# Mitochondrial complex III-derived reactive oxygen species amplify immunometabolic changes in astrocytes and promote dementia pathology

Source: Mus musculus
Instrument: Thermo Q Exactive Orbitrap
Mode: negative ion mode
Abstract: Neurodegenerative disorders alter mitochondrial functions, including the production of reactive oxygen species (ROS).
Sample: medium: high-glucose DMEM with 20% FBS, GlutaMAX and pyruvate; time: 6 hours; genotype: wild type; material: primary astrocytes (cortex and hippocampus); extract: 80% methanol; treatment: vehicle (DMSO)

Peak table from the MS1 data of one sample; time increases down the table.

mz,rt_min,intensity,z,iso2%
168.999,6.86,7.2e4,-,-
169.011,6.88,1.9e5,-,-
257.015,6.88,5.3e4,-,-
459.159,6.88,4.4e4,-,-
100.933,6.88,3.7e4,-,-
145.014,6.90,3.3e4,-,-
130.095,6.92,1.5e5,-,-
258.083,6.92,6.6e4,-,-
240.085,6.92,5.5e4,-,-
202.108,6.92,4.1e4,-,-
344.132,6.92,3.7e4,-,-
250.051,6.92,3.3e4,-,-
188.046,6.94,3.2e5,-,-
190.043,6.94,1.2e5,-,-
158.118,6.94,1.1e5,-,-
158.082,6.94,1.1e5,-,-
248.054,6.94,9.3e4,-,-
121.944,6.94,6.0e4,-,-
294.093,6.94,4.1e4,-,-
262.129,6.94,3.9e4,-,-
426.177,6.94,3.8e4,-,-
293.175,6.94,3.5e4,-,-
283.164,6.96,3.3e5,1,-
131.084,6.96,3.2e5,1,-
343.172,6.96,3.2e5,-,-
122.025,6.96,3.1e5,-,-
160.061,6.96,1.5e5,-,-
485.183,6.96,1.2e5,-,-
110.976,6.96,9.9e4,-,-
87.011,6.96,7.3e4,-,-
287.054,6.96,5.7e4,-,-
345.169,6.96,5.0e4,-,-
568.188,6.96,4.9e4,-,-
475.214,6.96,4.4e4,-,-
487.182,6.96,3.7e4,-,-
507.177,6.96,3.3e4,-,-
146.966,6.98,4.5e5,-,-
132.056,6.98,4.1e5,-,-
136.051,6.98,3.8e5,-,-
106.041,6.98,3.5e5,-,-
148.052,6.98,2.5e5,-,-
150.067,6.98,2.3e5,-,-
82.041,6.98,2.1e5,-,-
122.036,6.98,2.0e5,-,-
134.036,6.98,1.6e5,-,-
120.057,6.98,1.5e5,-,-
189.034,6.98,1.4e5,-,-
110.036,6.98,1.1e5,-,-
118.041,6.98,1.0e5,-,-
154.062,6.98,9.7e4,-,-
202.072,6.98,9.6e4,-,-
226.075,6.98,8.8e4,-,-
425.175,6.98,7.5e4,-,-
208.934,6.98,6.6e4,-,-
228.064,6.98,4.7e4,-,-
174.078,6.98,4.1e4,-,-
569.185,6.98,3.7e4,-,-
638.259,6.98,3.7e4,-,-
130.094,7.00,2.5e5,-,-
215.064,7.00,2.0e5,-,-
130.126,7.00,2.0e5,-,-
170.079,7.00,1.3e5,-,-
130.050,7.00,1.2e5,-,-
180.033,7.00,6.1e4,-,-
356.027,7.00,5.4e4,-,-
452.078,7.00,3.6e4,-,-
274.024,7.02,1.1e5,-,-
130.097,7.02,9.0e4,-,-
285.089,7.02,6.9e4,-,-
130.103,7.02,6.3e4,-,-
151.007,7.02,4.6e4,-,-
345.097,7.02,4.0e4,-,-
115.921,7.02,3.5e4,-,-
198.075,7.02,3.3e4,-,-
131.093,7.04,1.5e5,-,-
128.072,7.04,6.1e4,-,-
225.098,7.04,5.4e4,-,-
130.071,7.04,4.3e4,-,-
247.166,7.04,4.0e4,-,-
195.033,7.04,3.6e4,-,-
122.025,7.06,3.0e5,-,-
214.015,7.06,1.0e5,-,-
201.053,7.06,9.4e4,-,-
190.051,7.06,5.0e4,-,-
189.971,7.06,3.3e4,-,-
254.080,7.08,3.7e5,1,31
322.077,7.08,1.2e5,-,-
201.034,7.08,8.2e4,-,-
321.080,7.08,3.3e4,-,-
176.093,7.10,2.8e5,1,-
207.077,7.10,5.7e4,-,-
216.990,7.10,3.4e4,-,-
148.052,7.12,4.0e5,-,-
82.041,7.12,2.5e5,-,-
171.067,7.12,2.5e5,-,-
117.056,7.12,2.3e5,-,-
133.051,7.12,2.3e5,-,-
120.057,7.12,2.3e5,-,-
159.067,7.12,2.3e5,-,-
122.036,7.12,2.2e5,-,-
177.078,7.12,2.1e5,-,-
134.036,7.12,2.1e5,-,-
175.062,7.12,2.0e5,-,-
157.051,7.12,1.5e5,-,-
202.073,7.12,1.3e5,-,-
154.062,7.12,9.7e4,-,-
187.062,7.12,9.6e4,-,-
91.030,7.12,9.2e4,-,-
110.036,7.12,8.3e4,-,-
141.067,7.12,7.7e4,-,-
193.072,7.12,7.5e4,-,-
112.052,7.12,7.0e4,-,-
201.078,7.12,7.0e4,-,-
121.041,7.12,6.9e4,-,-
133.041,7.12,5.9e4,-,-
151.062,7.12,5.9e4,-,-
173.046,7.12,5.5e4,-,-
210.078,7.12,5.3e4,-,-
188.093,7.12,4.7e4,-,-
219.088,7.12,4.5e4,-,-
168.066,7.12,4.1e4,-,-
442.105,7.12,3.5e4,-,-
141.011,7.12,3.5e4,-,-
200.057,7.12,3.5e4,-,-
162.031,7.12,3.2e4,-,-
300.106,7.14,2.4e5,1,-
300.093,7.14,2.2e5,1,-
382.096,7.14,1.3e5,1,-
437.213,7.14,1.3e5,1,-
201.015,7.14,9.2e4,-,-
201.018,7.14,8.9e4,-,-
219.101,7.14,5.2e4,-,-
318.028,7.14,4.6e4,-,-
382.109,7.14,4.3e4,-,-
244.099,7.14,3.8e4,-,-
464.099,7.14,3.5e4,-,-
276.062,7.14,3.4e4,-,-
186.078,7.16,1.1e5,-,-
360.115,7.16,5.4e4,-,-
164.046,7.16,4.0e4,-,-
427.037,7.16,3.5e4,-,-
153.067,7.16,3.4e4,-,-
267.073,7.18,2.4e5,1,-
173.083,7.18,1.8e5,-,-
118.041,7.18,1.3e5,-,-
218.112,7.18,7.2e4,-,-
146.082,7.18,7.2e4,-,-
234.976,7.18,6.9e4,-,-
172.062,7.18,6.5e4,-,-
140.046,7.18,5.4e4,-,-
231.978,7.18,5.1e4,-,-
149.035,7.18,3.4e4,-,-
168.041,7.20,3.7e4,-,-
246.981,7.20,3.5e4,-,-
156.912,7.22,2.1e5,-,-
112.922,7.22,5.8e4,-,-
92.975,7.24,1.7e5,-,-
497.115,7.24,7.5e4,-,-
249.055,7.24,4.4e4,-,-
170.079,7.26,1.0e5,-,-
138.987,7.28,7.3e4,-,-
343.172,7.30,3.2e5,1,12
436.104,7.30,1.8e5,1,16
130.047,7.30,1.5e5,-,-
415.112,7.30,1.2e5,-,-
425.175,7.30,8.9e4,1,-
627.195,7.30,6.2e4,1,-
283.164,7.32,3.4e5,-,-
485.183,7.32,1.5e5,1,31
567.187,7.32,1.2e5,1,34
227.092,7.32,8.4e4,-,-
518.107,7.32,8.1e4,1,-
450.077,7.32,5.0e4,-,-
370.075,7.32,5.0e4,-,-
330.057,7.32,4.3e4,-,-
294.093,7.32,3.6e4,-,-
218.054,7.32,3.3e4,-,-
738.260,7.32,3.3e4,-,-
127.015,7.34,4.3e5,1,-
132.091,7.34,3.7e5,1,-
131.093,7.34,1.6e5,-,-
130.126,7.34,1.5e5,-,-
416.107,7.34,8.1e4,1,-
649.190,7.34,6.9e4,-,-
82.954,7.34,5.1e4,-,-
130.128,7.36,8.3e4,-,-
131.054,7.36,3.7e4,-,-
308.065,7.36,3.4e4,-,-
305.023,7.36,3.3e4,-,-
414.110,7.38,3.1e5,-,-
496.113,7.38,1.9e5,-,-
122.025,7.40,3.2e5,-,-
148.007,7.40,6.7e4,-,-
498.111,7.40,6.2e4,-,-
141.023,7.42,3.3e4,-,-
578.116,7.45,7.6e4,1,54
556.121,7.45,5.0e4,-,-
136.051,7.45,4.9e4,-,-
169.062,7.47,1.0e5,-,-
121.050,7.49,4.5e5,1,-
190.072,7.49,2.4e5,-,-
225.024,7.49,6.8e4,-,-
662.085,7.49,4.2e4,-,-
112.040,7.51,1.6e5,-,-
638.125,7.51,3.5e4,-,-
136.051,7.53,5.8e4,-,-
112.922,7.53,5.1e4,-,-
163.062,7.53,4.4e4,-,-
148.044,7.55,4.2e5,-,-
238.989,7.55,5.1e4,-,-
201.035,7.57,9.7e4,-,-
172.061,7.57,3.3e4,-,-
326.124,7.61,2.3e5,1,-
569.109,7.61,5.9e4,1,-
269.013,7.61,4.6e4,-,-
143.916,7.61,4.1e4,-,-
509.100,7.66,5.1e4,1,-
203.072,7.66,4.9e4,-,-
237.992,7.66,4.9e4,-,-
192.070,7.66,4.5e4,-,-
195.906,7.66,4.1e4,-,-
203.091,7.66,3.3e4,-,-
345.094,7.68,3.9e5,1,-
285.085,7.68,3.0e5,-,-
196.028,7.68,2.9e5,-,-
216.087,7.68,1.9e5,-,-
158.910,7.68,1.1e5,-,-
487.105,7.68,8.6e4,1,28
489.162,7.68,5.4e4,-,-
148.036,7.68,4.5e4,-,-
160.907,7.68,3.4e4,-,-
427.097,7.70,1.6e5,1,15
242.078,7.70,1.2e5,-,-
258.074,7.70,7.5e4,-,-
178.018,7.70,7.0e4,-,-
204.080,7.70,5.4e4,-,-
258.056,7.70,4.3e4,-,-
367.088,7.70,4.0e4,-,-
261.041,7.70,3.4e4,-,-
256.059,7.72,1.2e5,-,-
222.098,7.72,1.1e5,-,-
201.017,7.72,1.1e5,-,-
223.082,7.72,9.3e4,-,-
148.050,7.72,7.1e4,-,-
148.038,7.72,6.5e4,-,-
116.050,7.72,6.0e4,-,-
207.999,7.72,5.3e4,-,-
658.138,7.72,3.6e4,-,-
141.012,7.72,3.3e4,-,-
434.124,7.74,1.4e5,1,18
283.078,7.74,1.3e5,-,-
100.040,7.74,8.5e4,-,-
285.094,7.74,7.0e4,-,-
150.023,7.74,7.0e4,-,-
434.063,7.74,6.3e4,1,-
516.126,7.74,5.6e4,1,-
374.115,7.74,3.4e4,-,-
372.058,7.76,3.2e5,-,-
432.066,7.76,2.2e5,-,-
233.021,7.76,1.7e5,-,-
292.052,7.76,1.6e5,-,-
206.002,7.76,1.6e5,-,-
379.085,7.76,1.0e5,1,-
347.091,7.76,5.2e4,-,-
574.078,7.76,4.7e4,-,-
286.089,7.76,4.2e4,-,-
266.011,7.76,3.9e4,-,-
202.119,7.76,3.8e4,-,-
576.135,7.76,3.7e4,-,-
149.041,7.76,3.6e4,-,-
199.072,7.76,3.6e4,-,-
292.140,7.78,2.3e5,1,-
319.076,7.78,1.7e5,-,-
454.061,7.78,9.6e4,1,-
188.036,7.78,8.3e4,-,-
149.043,7.78,7.3e4,-,-
521.096,7.78,6.1e4,1,-
374.055,7.78,5.1e4,-,-
596.072,7.78,4.7e4,1,50
461.088,7.78,4.3e4,-,-
514.069,7.80,1.2e5,1,35
215.032,7.80,5.8e4,-,-
350.109,7.80,4.2e4,-,-
201.015,7.82,1.1e5,-,-
148.052,7.84,4.3e4,-,-
320.066,7.86,7.1e4,-,-
199.038,7.86,6.3e4,-,-
260.057,7.86,3.9e4,-,-
263.023,7.90,8.3e4,-,-
269.979,7.90,4.6e4,-,-
397.027,7.93,3.7e4,-,-
270.975,7.95,1.7e5,-,-
211.008,7.95,6.3e4,-,-
171.947,7.95,5.8e4,-,-
329.012,7.95,3.6e4,-,-
89.029,7.97,1.2e5,-,-
433.068,7.97,9.7e4,1,-
283.068,7.97,7.8e4,-,-
315.024,7.97,7.3e4,-,-
455.037,7.97,5.5e4,-,-
477.031,7.97,4.6e4,-,-
89.012,7.97,4.1e4,-,-
274.112,7.97,3.3e4,-,-
89.046,7.99,2.2e5,-,-
287.989,7.99,1.1e5,1,-
373.047,8.01,2.2e5,1,-
179.056,8.01,2.2e5,-,-
192.998,8.01,1.2e5,-,-
172.015,8.01,9.7e4,-,-
146.983,8.01,8.3e4,-,-
314.040,8.01,7.8e4,-,-
373.060,8.01,7.7e4,-,-
94.972,8.01,7.3e4,-,-
315.036,8.01,7.2e4,-,-
133.031,8.01,5.1e4,-,-
243.967,8.01,3.9e4,-,-
115.021,8.03,2.6e5,-,-
291.057,8.03,2.5e5,1,15
343.049,8.03,2.0e5,1,-
403.058,8.03,1.6e5,1,35
129.017,8.03,1.3e5,-,-
71.014,8.03,7.0e4,-,-
118.969,8.03,7.0e4,-,-
125.001,8.03,6.5e4,-,-
114.024,8.03,5.9e4,-,-
318.993,8.03,4.3e4,-,-
206.991,8.03,4.3e4,-,-
463.079,8.03,3.6e4,-,-
538.041,8.03,3.3e4,-,-
288.986,8.05,3.7e5,-,-
146.082,8.05,2.9e5,-,-
221.012,8.05,2.0e5,-,-
116.972,8.05,1.7e5,-,-
395.029,8.05,1.1e5,1,-
591.013,8.05,8.8e4,-,-
174.002,8.05,8.5e4,-,-
455.051,8.05,8.1e4,-,-
593.010,8.05,4.8e4,1,-
457.035,8.05,3.3e4,-,-
335.021,8.05,3.3e4,-,-
313.039,8.07,4.2e5,-,-
313.026,8.07,2.7e5,1,-
162.023,8.07,9.2e4,-,-
531.003,8.07,5.7e4,-,-
651.020,8.07,5.2e4,1,52
537.040,8.07,5.0e4,-,-
187.001,8.07,4.4e4,-,-
515.058,8.07,3.6e4,-,-
456.039,8.07,3.4e4,-,-
142.025,8.07,3.2e4,-,-
507.043,8.09,1.2e5,1,29
567.051,8.09,8.6e4,1,39
395.041,8.09,8.2e4,1,-
375.044,8.09,6.9e4,-,-
592.013,8.09,5.7e4,-,-
486.049,8.09,5.4e4,-,-
217.020,8.09,5.2e4,-,-
487.045,8.09,5.1e4,-,-
289.985,8.09,4.5e4,-,-
107.036,8.09,3.6e4,-,-
673.014,8.09,3.3e4,-,-
146.046,8.11,1.0e5,-,-
485.047,8.11,1.0e5,-,-
141.011,8.11,3.8e4,-,-
89.016,8.13,8.6e4,-,-
89.036,8.13,6.5e4,-,-
201.057,8.13,5.9e4,-,-
141.067,8.13,3.8e4,-,-
89.033,8.15,5.7e4,-,-
367.028,8.15,4.5e4,-,-
174.077,8.15,4.4e4,-,-
133.052,8.15,3.7e4,-,-
228.085,8.17,5.2e4,-,-
648.070,8.17,3.6e4,-,-
288.094,8.19,8.1e4,-,-
89.028,8.21,3.0e5,-,-
482.097,8.23,2.1e5,-,-
255.132,8.23,1.6e5,1,-
542.106,8.23,7.8e4,-,-
436.061,8.23,5.4e4,1,59
176.027,8.23,5.2e4,-,-
504.092,8.23,4.8e4,-,-
543.108,8.23,4.5e4,-,-
544.104,8.23,3.9e4,-,-
624.109,8.23,3.3e4,-,-
176.981,8.26,2.1e5,-,-
174.030,8.26,1.4e5,-,-
484.095,8.26,6.1e4,-,-
134.028,8.26,4.7e4,-,-
423.091,8.26,3.4e4,-,-
340.086,8.28,3.6e5,1,19
400.094,8.28,3.4e5,1,29
116.067,8.28,2.7e5,-,-
564.101,8.28,8.2e4,1,-
116.077,8.28,8.1e4,-,-
196.072,8.28,6.2e4,-,-
621.158,8.28,5.0e4,-,-
175.061,8.28,3.6e4,-,-
356.060,8.28,3.5e4,-,-
201.049,8.30,2.1e5,-,-
